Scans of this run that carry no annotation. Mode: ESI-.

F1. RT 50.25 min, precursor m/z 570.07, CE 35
206.97,0.24 | 209.11,0.03 | 304.01,0.18 | 305.03,0.06 | 347.80,1.00 | 348.97,0.37 | 350.00,0.06 | 432.72,0.06 | 434.83,0.04 | 500.88,0.07 | 502.77,0.05 | 510.85,0.04 | 522.75,0.05 | 523.84,0.07

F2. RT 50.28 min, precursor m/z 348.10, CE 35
206.97,1.00 | 208.09,0.03 | 278.85,0.03 | 290.81,0.24 | 303.99,0.97 | 305.06,0.05

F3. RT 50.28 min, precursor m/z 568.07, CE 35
206.96,0.17 | 218.98,0.05 | 303.99,0.13 | 322.77,0.02 | 347.76,1.00 | 348.67,0.03 | 432.83,0.03 | 500.69,0.05 | 510.55,0.02 | 521.29,0.06 | 521.95,0.03

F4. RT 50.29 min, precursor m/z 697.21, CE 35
270.07,0.21 | 347.85,1.00 | 538.00,0.35 | 542.23,0.28 | 592.97,0.64 | 594.03,0.34 | 599.40,0.83 | 600.56,0.25 | 618.92,0.46 | 619.95,0.26 | 638.66,0.53 | 640.77,0.44 | 650.55,0.51 | 653.06,0.41

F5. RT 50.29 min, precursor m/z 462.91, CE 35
161.01,0.04 | 162.90,0.03 | 218.89,0.04 | 220.07,0.02 | 220.90,0.05 | 394.93,0.03 | 402.86,0.03 | 403.80,0.14 | 404.81,1.00 | 405.80,0.15 | 415.82,0.06

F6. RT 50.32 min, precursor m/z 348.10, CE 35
207.00,1.00 | 208.13,0.02 | 278.90,0.02 | 290.88,0.22 | 304.01,0.95 | 305.01,0.05

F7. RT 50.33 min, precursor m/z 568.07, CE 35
206.99,0.17 | 304.05,0.15 | 305.13,0.02 | 347.36,0.09 | 347.96,1.00 | 349.08,0.02 | 484.71,0.03 | 499.22,0.04 | 500.37,0.05 | 520.92,0.04 | 521.68,0.03 | 523.01,0.06

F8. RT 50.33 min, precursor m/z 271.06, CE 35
106.97,0.02 | 119.05,0.03 | 125.02,0.02 | 150.93,1.00 | 152.03,0.09 | 164.99,0.06 | 176.91,0.24 | 177.98,0.03 | 226.95,0.02

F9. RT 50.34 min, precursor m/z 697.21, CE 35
206.97,0.25 | 347.76,1.00 | 538.06,0.33 | 593.03,1.00 | 594.05,0.23 | 599.32,0.89 | 600.25,0.47 | 601.11,0.26 | 619.08,0.74 | 638.86,0.32 | 640.09,0.24 | 640.94,0.33 | 652.44,0.21 | 653.14,0.81

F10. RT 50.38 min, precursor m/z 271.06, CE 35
93.08,0.02 | 107.03,0.04 | 119.05,0.03 | 125.07,0.03 | 150.90,1.00 | 151.90,0.07 | 165.00,0.05 | 176.93,0.21 | 227.01,0.03

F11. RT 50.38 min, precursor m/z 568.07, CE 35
207.11,0.21 | 304.09,0.23 | 347.76,1.00 | 348.56,0.03 | 432.38,0.05 | 500.54,0.07 | 506.38,0.02 | 508.15,0.02 | 521.75,0.03

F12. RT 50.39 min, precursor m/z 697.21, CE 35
207.02,0.25 | 347.87,1.00 | 538.09,0.40 | 581.69,0.24 | 593.14,0.32 | 594.04,0.24 | 599.48,0.77 | 600.41,0.35 | 601.37,0.26 | 618.85,0.47 | 638.64,0.46 | 640.58,0.22 | 652.60,0.33 | 653.47,0.25

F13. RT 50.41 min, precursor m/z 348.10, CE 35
207.00,1.00 | 208.06,0.05 | 278.83,0.02 | 290.91,0.24 | 303.98,0.99 | 305.09,0.06

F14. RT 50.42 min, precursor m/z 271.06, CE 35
92.94,0.03 | 106.91,0.04 | 150.86,1.00 | 151.92,0.09 | 165.02,0.05 | 176.90,0.22 | 227.05,0.02

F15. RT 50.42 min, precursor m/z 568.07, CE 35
207.03,0.24 | 218.86,0.03 | 304.11,0.18 | 347.91,1.00 | 432.58,0.03 | 499.00,0.02 | 500.74,0.04 | 510.97,0.03 | 521.71,0.07 | 522.79,0.02 | 534.95,0.02

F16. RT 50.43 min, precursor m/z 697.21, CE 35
304.17,0.21 | 347.84,0.62 | 538.07,0.56 | 592.94,1.00 | 599.35,0.62 | 600.44,0.34 | 601.42,0.31 | 619.20,0.47 | 620.26,0.21 | 638.51,0.33 | 640.78,0.34 | 650.07,0.20 | 651.83,0.20 | 653.03,0.42

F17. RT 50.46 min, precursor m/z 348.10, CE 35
206.95,1.00 | 208.14,0.03 | 290.84,0.22 | 304.01,1.00 | 305.03,0.05

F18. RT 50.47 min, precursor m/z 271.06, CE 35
93.10,0.02 | 106.99,0.03 | 118.99,0.03 | 150.95,1.00 | 151.98,0.08 | 165.08,0.05 | 176.99,0.22 | 178.05,0.02

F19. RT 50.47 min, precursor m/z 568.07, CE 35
207.04,0.21 | 218.88,0.04 | 304.15,0.17 | 325.07,0.03 | 347.93,1.00 | 348.89,0.04 | 483.79,0.03 | 498.54,0.06 | 499.79,0.02 | 500.72,0.04 | 508.63,0.03 | 520.63,0.03 | 521.73,0.07 | 551.16,0.04

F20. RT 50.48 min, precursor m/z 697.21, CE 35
206.98,0.60 | 347.86,1.00 | 537.87,0.48 | 592.99,0.76 | 599.32,1.00 | 600.43,0.69 | 618.98,0.51 | 628.59,0.24 | 638.68,0.29 | 640.77,0.63 | 649.11,0.25 | 649.89,0.26 | 651.83,0.24 | 653.01,0.47

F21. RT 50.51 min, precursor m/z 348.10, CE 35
207.00,1.00 | 208.04,0.07 | 278.94,0.03 | 290.87,0.25 | 303.99,1.00 | 305.04,0.07

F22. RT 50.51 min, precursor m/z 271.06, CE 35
92.86,0.03 | 106.95,0.03 | 118.92,0.03 | 124.97,0.02 | 150.88,1.00 | 152.00,0.06 | 164.99,0.04 | 176.91,0.23

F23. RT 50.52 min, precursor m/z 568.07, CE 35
206.99,0.20 | 218.85,0.04 | 304.15,0.16 | 347.87,1.00 | 348.89,0.08 | 432.74,0.03 | 483.88,0.02 | 498.70,0.07 | 500.84,0.04 | 510.92,0.02 | 521.60,0.07 | 525.07,0.03

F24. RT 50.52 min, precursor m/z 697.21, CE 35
206.90,0.26 | 347.86,0.84 | 494.10,0.40 | 537.95,0.26 | 592.91,1.00 | 593.91,0.18 | 599.33,0.94 | 600.40,0.33 | 619.16,0.45 | 638.61,0.43 | 640.66,0.64 | 649.01,0.20 | 650.65,0.26 | 653.10,0.43

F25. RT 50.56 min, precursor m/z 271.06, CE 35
106.97,0.03 | 119.04,0.02 | 124.96,0.03 | 150.92,1.00 | 151.92,0.06 | 165.00,0.05 | 176.95,0.24 | 178.00,0.02

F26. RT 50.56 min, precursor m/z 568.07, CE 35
207.01,0.16 | 207.98,0.02 | 304.04,0.11 | 347.84,1.00 | 348.82,0.03 | 432.78,0.02 | 498.81,0.04 | 500.28,0.04 | 521.14,0.05 | 521.92,0.04 | 522.68,0.03

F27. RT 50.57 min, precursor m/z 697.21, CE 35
303.96,0.31 | 347.98,0.42 | 493.91,0.23 | 538.52,0.21 | 541.08,0.17 | 581.97,0.25 | 593.09,0.83 | 593.90,0.29 | 599.36,1.00 | 600.45,0.14 | 618.94,0.57 | 638.87,0.21 | 640.64,0.41 | 653.10,0.37

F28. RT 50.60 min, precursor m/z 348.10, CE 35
206.95,1.00 | 208.10,0.04 | 290.92,0.25 | 304.05,1.00 | 305.09,0.06

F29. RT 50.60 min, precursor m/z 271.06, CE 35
106.94,0.04 | 119.04,0.03 | 125.08,0.04 | 150.93,1.00 | 151.88,0.06 | 164.95,0.05 | 176.93,0.23 | 178.05,0.02 | 227.02,0.02

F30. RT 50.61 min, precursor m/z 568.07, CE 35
206.99,0.19 | 269.79,0.02 | 304.15,0.18 | 347.76,1.00 | 409.12,0.02 | 415.69,0.04 | 500.41,0.06 | 520.78,0.03 | 521.86,0.06 | 522.72,0.06 | 533.93,0.03 | 548.91,0.02

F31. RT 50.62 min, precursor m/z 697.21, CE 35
206.86,0.18 | 304.21,0.22 | 347.93,0.73 | 537.99,0.31 | 593.06,0.60 | 594.12,0.14 | 599.39,1.00 | 600.39,0.28 | 618.93,0.19 | 619.73,0.14 | 638.64,0.14 | 640.64,0.57 | 650.69,0.15 | 652.98,0.62

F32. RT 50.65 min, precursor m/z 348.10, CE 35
207.00,1.00 | 208.10,0.02 | 278.85,0.02 | 290.83,0.25 | 303.98,1.00 | 305.09,0.05

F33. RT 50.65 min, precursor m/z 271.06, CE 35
92.82,0.02 | 106.85,0.03 | 119.01,0.03 | 125.01,0.02 | 150.87,1.00 | 152.05,0.06 | 165.06,0.05 | 176.92,0.25 | 226.99,0.03

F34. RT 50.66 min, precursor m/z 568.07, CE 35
206.98,0.24 | 218.89,0.03 | 304.21,0.17 | 347.91,1.00 | 349.01,0.02 | 498.60,0.02 | 499.81,0.04 | 500.84,0.03 | 508.31,0.03 | 521.24,0.04

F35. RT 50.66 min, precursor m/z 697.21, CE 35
206.85,0.31 | 303.82,0.20 | 347.83,0.72 | 460.07,0.30 | 494.11,0.19 | 537.91,0.25 | 592.98,0.69 | 594.04,0.38 | 599.46,1.00 | 601.45,0.25 | 619.10,0.36 | 639.07,0.23 | 650.54,0.22 | 653.14,0.73

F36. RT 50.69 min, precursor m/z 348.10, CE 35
206.98,1.00 | 208.07,0.05 | 278.88,0.02 | 290.91,0.22 | 304.00,0.92 | 305.02,0.06

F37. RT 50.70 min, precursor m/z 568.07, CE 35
207.01,0.25 | 219.02,0.05 | 304.16,0.10 | 347.87,1.00 | 348.88,0.05 | 416.14,0.03 | 432.95,0.02 | 498.84,0.02 | 500.96,0.05 | 506.52,0.03 | 508.99,0.04 | 511.23,0.04 | 521.75,0.02 | 522.65,0.05

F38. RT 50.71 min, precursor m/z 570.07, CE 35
206.97,0.20 | 207.96,0.03 | 304.03,0.21 | 305.17,0.07 | 347.80,1.00 | 348.90,0.37 | 349.94,0.08 | 432.77,0.04 | 484.74,0.04 | 501.79,0.09 | 502.61,0.04 | 522.06,0.05 | 522.83,0.04 | 523.83,0.11

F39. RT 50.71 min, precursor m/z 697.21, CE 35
304.07,0.23 | 347.88,0.56 | 537.89,0.45 | 592.93,0.74 | 599.43,1.00 | 600.57,0.27 | 601.43,0.23 | 618.98,0.83 | 628.63,0.20 | 638.50,0.24 | 640.61,0.77 | 649.55,0.19 | 650.82,0.58 | 652.97,0.71

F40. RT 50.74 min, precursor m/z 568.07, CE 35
206.91,0.19 | 218.85,0.03 | 304.17,0.14 | 347.85,1.00 | 348.78,0.05 | 432.72,0.06 | 499.19,0.02 | 500.54,0.04 | 506.59,0.04 | 510.80,0.04 | 520.70,0.04 | 521.84,0.05 | 538.35,0.02 | 550.83,0.02

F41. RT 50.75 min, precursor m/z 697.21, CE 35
304.21,0.47 | 347.83,0.88 | 538.00,0.51 | 541.15,0.38 | 592.96,0.94 | 599.37,1.00 | 600.48,0.32 | 601.23,0.28 | 619.04,0.60 | 640.78,0.33 | 649.94,0.25 | 651.73,0.51 | 652.91,0.91 | 653.88,0.26

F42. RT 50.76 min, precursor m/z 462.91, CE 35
218.94,0.05 | 220.95,0.03 | 402.86,0.05 | 403.90,0.08 | 404.79,1.00 | 405.85,0.16 | 415.74,0.05

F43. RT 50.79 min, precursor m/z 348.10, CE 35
206.99,0.94 | 208.09,0.04 | 278.78,0.02 | 290.81,0.21 | 304.01,1.00 | 305.00,0.06

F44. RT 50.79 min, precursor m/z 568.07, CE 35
206.97,0.22 | 218.93,0.04 | 304.12,0.24 | 347.75,1.00 | 348.69,0.05 | 432.84,0.02 | 500.83,0.05 | 521.72,0.08 | 522.78,0.02 | 536.15,0.02

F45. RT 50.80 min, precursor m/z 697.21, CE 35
207.05,0.31 | 304.22,0.36 | 347.85,1.00 | 494.19,0.21 | 593.09,0.59 | 593.98,0.29 | 599.34,0.93 | 600.17,0.75 | 601.38,0.26 | 618.95,0.52 | 619.99,0.22 | 638.77,0.33 | 640.83,0.55 | 652.90,0.58

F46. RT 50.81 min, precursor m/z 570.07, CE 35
206.91,0.28 | 209.03,0.04 | 220.96,0.05 | 304.11,0.23 | 305.05,0.05 | 347.86,1.00 | 348.82,0.33 | 434.89,0.05 | 502.00,0.10 | 502.96,0.10 | 511.04,0.08 | 523.99,0.10 | 524.80,0.06 | 550.96,0.05

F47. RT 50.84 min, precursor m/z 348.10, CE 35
206.96,0.96 | 207.96,0.05 | 290.86,0.25 | 304.01,1.00 | 305.15,0.08

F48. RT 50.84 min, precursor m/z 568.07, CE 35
207.01,0.15 | 304.08,0.19 | 347.93,1.00 | 348.87,0.03 | 432.84,0.02 | 498.41,0.04 | 499.40,0.03 | 506.22,0.05 | 522.81,0.02 | 544.05,0.03

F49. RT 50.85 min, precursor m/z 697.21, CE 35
347.90,0.68 | 538.02,0.56 | 582.20,0.23 | 593.04,0.64 | 593.94,0.39 | 599.34,1.00 | 600.36,0.56 | 601.42,0.36 | 619.13,0.39 | 628.41,0.24 | 638.83,0.46 | 640.74,0.44 | 652.93,0.50 | 654.10,0.36

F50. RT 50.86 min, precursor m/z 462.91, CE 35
218.95,0.03 | 220.97,0.04 | 395.05,0.03 | 403.79,0.11 | 404.76,1.00 | 405.89,0.12

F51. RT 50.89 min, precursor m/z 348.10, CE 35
207.02,1.00 | 208.11,0.04 | 278.96,0.02 | 290.92,0.24 | 304.04,0.99 | 305.15,0.04

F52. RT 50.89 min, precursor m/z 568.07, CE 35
207.10,0.18 | 218.86,0.02 | 304.02,0.15 | 347.84,1.00 | 432.69,0.02 | 499.11,0.02 | 500.54,0.03 | 520.71,0.05 | 522.06,0.06

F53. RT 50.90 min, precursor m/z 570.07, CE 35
207.07,0.23 | 208.13,0.06 | 304.08,0.18 | 305.16,0.06 | 310.75,0.03 | 347.87,1.00 | 348.91,0.37 | 349.88,0.08 | 500.54,0.10 | 502.97,0.04 | 510.79,0.05 | 522.41,0.03 | 523.02,0.04 | 523.73,0.06

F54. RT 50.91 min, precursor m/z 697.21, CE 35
303.96,0.21 | 347.91,0.64 | 538.07,0.29 | 593.06,0.86 | 594.10,0.29 | 599.30,1.00 | 600.37,0.36 | 601.31,0.19 | 619.00,0.49 | 638.57,0.26 | 640.83,0.35 | 651.63,0.24 | 653.01,0.45 | 653.96,0.18

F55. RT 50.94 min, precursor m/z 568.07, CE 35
207.03,0.18 | 218.86,0.06 | 304.11,0.15 | 322.79,0.02 | 347.81,1.00 | 348.78,0.07 | 498.71,0.03 | 500.64,0.06 | 511.00,0.02 | 520.80,0.02 | 521.93,0.02 | 551.35,0.03

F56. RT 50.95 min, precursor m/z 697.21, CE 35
347.93,0.69 | 537.87,0.30 | 592.92,0.59 | 594.06,0.27 | 599.34,1.00 | 600.26,0.37 | 601.25,0.31 | 619.13,0.29 | 620.02,0.15 | 638.89,0.20 | 640.37,0.32 | 650.40,0.18 | 652.10,0.14 | 653.18,0.35

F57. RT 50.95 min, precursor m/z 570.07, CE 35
206.47,0.03 | 207.09,0.19 | 220.74,0.03 | 304.05,0.15 | 325.95,0.02 | 347.83,1.00 | 348.87,0.33 | 349.96,0.11 | 484.74,0.03 | 500.87,0.07 | 502.15,0.11 | 522.74,0.02 | 524.26,0.06 | 551.32,0.03

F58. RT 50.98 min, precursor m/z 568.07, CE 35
207.02,0.22 | 218.85,0.02 | 304.10,0.15 | 347.77,1.00 | 348.57,0.04 | 484.51,0.02 | 498.93,0.02 | 500.72,0.04 | 508.95,0.03 | 521.07,0.03 | 521.92,0.08

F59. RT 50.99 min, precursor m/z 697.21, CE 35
206.90,0.19 | 347.89,0.94 | 538.06,0.34 | 541.08,0.19 | 593.02,1.00 | 599.37,0.95 | 600.36,0.21 | 619.05,0.39 | 620.03,0.21 | 638.51,0.41 | 640.81,0.33 | 649.68,0.28 | 653.13,0.34 | 654.01,0.20

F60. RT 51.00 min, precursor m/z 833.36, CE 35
255.27,0.08 | 296.97,0.11 | 340.81,0.06 | 391.03,0.10 | 553.36,0.22 | 554.24,0.07 | 589.70,0.09 | 590.75,0.06 | 591.88,0.09 | 599.31,1.00 | 600.34,0.38 | 686.09,0.15 | 764.75,0.06 | 787.00,0.11

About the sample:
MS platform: Thermo Scientific LTQ FT
